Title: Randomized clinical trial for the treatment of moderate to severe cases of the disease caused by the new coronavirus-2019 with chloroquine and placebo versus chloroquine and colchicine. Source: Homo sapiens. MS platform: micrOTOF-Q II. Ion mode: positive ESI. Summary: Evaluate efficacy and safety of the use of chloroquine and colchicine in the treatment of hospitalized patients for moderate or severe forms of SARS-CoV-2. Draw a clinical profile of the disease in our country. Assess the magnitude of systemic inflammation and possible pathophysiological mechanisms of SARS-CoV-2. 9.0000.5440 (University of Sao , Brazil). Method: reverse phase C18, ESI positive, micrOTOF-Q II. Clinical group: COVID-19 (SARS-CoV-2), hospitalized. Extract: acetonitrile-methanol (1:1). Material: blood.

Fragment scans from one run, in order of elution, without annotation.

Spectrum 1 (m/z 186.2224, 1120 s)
1) 117.9740 : 130
2) 130.1585 : 999
3) 158.0961 : 253

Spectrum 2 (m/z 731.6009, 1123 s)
1) 124.9932 : 65
2) 184.0745 : 36
3) 377.0916 : 23
4) 385.3079 : 17
5) 464.9198 : 23
6) 482.8713 : 18
7) 539.8255 : 26
8) 547.3308 : 24
9) 589.4898 : 28
10) 592.4119 : 19
11) 592.5586 : 33
12) 594.2907 : 22
13) 612.6217 : 17
14) 637.0428 : 21
15) 641.3508 : 19
16) 710.5463 : 20
17) 713.5790 : 24
18) 714.5983 : 41
19) 728.5052 : 40
20) 729.0317 : 21
21) 729.5607 : 106
22) 731.5986 : 999

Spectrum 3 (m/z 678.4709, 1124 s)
1) 83.0112 : 21
2) 104.1263 : 39
3) 124.9948 : 87
4) 184.0815 : 42
5) 311.0383 : 19
6) 355.1448 : 37
7) 357.1151 : 23
8) 365.8195 : 24
9) 444.8003 : 26
10) 471.2068 : 24
11) 472.7498 : 19
12) 480.0453 : 30
13) 513.8732 : 34
14) 518.9868 : 24
15) 524.3455 : 19
16) 600.4551 : 19
17) 602.9017 : 23
18) 621.4429 : 26
19) 623.2764 : 20
20) 675.4279 : 33
21) 676.4459 : 276
22) 678.4677 : 999

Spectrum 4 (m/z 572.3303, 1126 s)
1) 93.0298 : 45
2) 98.9766 : 149
3) 104.1086 : 53
4) 124.9968 : 377
5) 138.1346 : 58
6) 157.9691 : 48
7) 184.0693 : 63
8) 312.3040 : 45
9) 315.1383 : 48
10) 320.8364 : 58
11) 371.2330 : 103
12) 400.6714 : 43
13) 404.1751 : 44
14) 437.9213 : 49
15) 504.1988 : 56
16) 506.3807 : 46
17) 510.8533 : 44
18) 513.2354 : 44
19) 569.0925 : 44
20) 569.6958 : 68
21) 570.4451 : 60
22) 572.3368 : 999

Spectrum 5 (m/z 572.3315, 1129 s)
1) 86.0950 : 101
2) 91.0488 : 68
3) 104.1093 : 308
4) 105.0647 : 62
5) 124.9989 : 585
6) 184.0730 : 118
7) 281.8611 : 56
8) 286.1126 : 125
9) 315.2602 : 51
10) 338.8555 : 63
11) 371.2248 : 87
12) 376.2957 : 67
13) 379.1212 : 55
14) 383.9788 : 56
15) 394.3917 : 79
16) 416.3033 : 58
17) 420.8354 : 92
18) 506.0880 : 74
19) 537.4827 : 62
20) 554.4655 : 68
21) 555.3438 : 56
22) 572.3323 : 999

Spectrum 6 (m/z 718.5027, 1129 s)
1) 86.0885 : 23
2) 104.1011 : 34
3) 123.0742 : 19
4) 125.0030 : 52
5) 184.0647 : 35
6) 309.1920 : 23
7) 339.3523 : 19
8) 409.8635 : 20
9) 415.2709 : 15
10) 427.2733 : 15
11) 436.2182 : 20
12) 503.2939 : 112
13) 504.3107 : 20
14) 544.4916 : 16
15) 640.8641 : 17
16) 658.1807 : 17
17) 678.1843 : 25
18) 700.4622 : 19
19) 701.5198 : 18
20) 709.0085 : 20
21) 716.4967 : 159
22) 718.4936 : 999

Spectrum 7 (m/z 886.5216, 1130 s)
1) 80.0768 : 533
2) 264.9325 : 250
3) 282.0102 : 400
4) 283.9943 : 616
5) 284.9859 : 999
6) 407.9028 : 400
7) 447.2795 : 383
8) 503.3232 : 699
9) 517.2444 : 483
10) 522.2821 : 333
11) 619.3027 : 583
12) 625.5093 : 483
13) 718.4927 : 300
14) 732.4869 : 466
15) 748.1994 : 350
16) 758.3903 : 316
17) 788.6192 : 333
18) 833.6454 : 566
19) 841.5585 : 516
20) 869.5287 : 316
21) 870.5707 : 500
22) 884.8442 : 516

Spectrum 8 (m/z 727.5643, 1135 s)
1) 104.1093 : 80
2) 107.0837 : 41
3) 184.0735 : 64
4) 184.1414 : 60
5) 336.3176 : 46
6) 337.2615 : 58
7) 337.3810 : 54
8) 440.2750 : 60
9) 448.2445 : 46
10) 476.2999 : 48
11) 503.3293 : 60
12) 509.7394 : 43
13) 510.1684 : 49
14) 544.4379 : 60
15) 568.2167 : 45
16) 585.4727 : 44
17) 598.1600 : 43
18) 614.1996 : 48
19) 724.4958 : 45
20) 724.8435 : 79
21) 725.5537 : 88
22) 727.5696 : 999

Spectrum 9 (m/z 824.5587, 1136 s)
1) 124.9962 : 500
2) 233.2519 : 578
3) 257.9933 : 796
4) 264.2584 : 999
5) 283.2714 : 468
6) 298.2527 : 421
7) 310.3047 : 687
8) 363.2005 : 500
9) 375.6640 : 828
10) 399.2443 : 531
11) 444.2443 : 578
12) 485.3064 : 453
13) 506.4972 : 453
14) 606.5287 : 531
15) 642.4716 : 500
16) 650.5098 : 578
17) 700.5399 : 578
18) 766.4994 : 984
19) 786.5858 : 531
20) 809.6581 : 578
21) 822.8428 : 453
22) 822.9702 : 500

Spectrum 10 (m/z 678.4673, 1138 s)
1) 98.9717 : 19
2) 104.1134 : 41
3) 124.9922 : 79
4) 151.1506 : 21
5) 184.0608 : 14
6) 185.0693 : 21
7) 302.0223 : 23
8) 343.1996 : 22
9) 353.2618 : 35
10) 387.1905 : 19
11) 394.3062 : 13
12) 514.6212 : 16
13) 524.0691 : 24
14) 533.3707 : 18
15) 575.8541 : 14
16) 584.4636 : 18
17) 602.8506 : 18
18) 650.9548 : 17
19) 674.5237 : 29
20) 676.4468 : 100
21) 676.7999 : 14
22) 678.4697 : 999

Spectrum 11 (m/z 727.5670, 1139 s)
1) 98.9745 : 56
2) 124.9986 : 189
3) 133.1012 : 54
4) 143.0056 : 65
5) 144.9450 : 44
6) 184.0794 : 98
7) 306.8940 : 43
8) 336.0863 : 48
9) 337.2682 : 117
10) 453.2778 : 49
11) 504.3344 : 49
12) 526.3159 : 47
13) 585.4790 : 92
14) 639.2178 : 45
15) 668.4308 : 77
16) 709.5308 : 48
17) 710.5223 : 54
18) 711.5262 : 43
19) 724.4821 : 52
20) 724.8164 : 53
21) 725.5170 : 75
22) 727.5634 : 999

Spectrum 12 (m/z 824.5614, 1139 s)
1) 280.2988 : 605
2) 284.0079 : 507
3) 291.0193 : 394
4) 321.9425 : 999
5) 338.1819 : 591
6) 391.3450 : 436
7) 464.3159 : 549
8) 487.1943 : 900
9) 504.3631 : 577
10) 522.2180 : 436
11) 549.4777 : 394
12) 555.2711 : 436
13) 570.3028 : 492
14) 602.3117 : 492
15) 623.5425 : 436
16) 674.1052 : 380
17) 720.1876 : 394
18) 767.5947 : 380
19) 780.5309 : 492
20) 786.0286 : 619
21) 808.5474 : 521
22) 809.6729 : 478
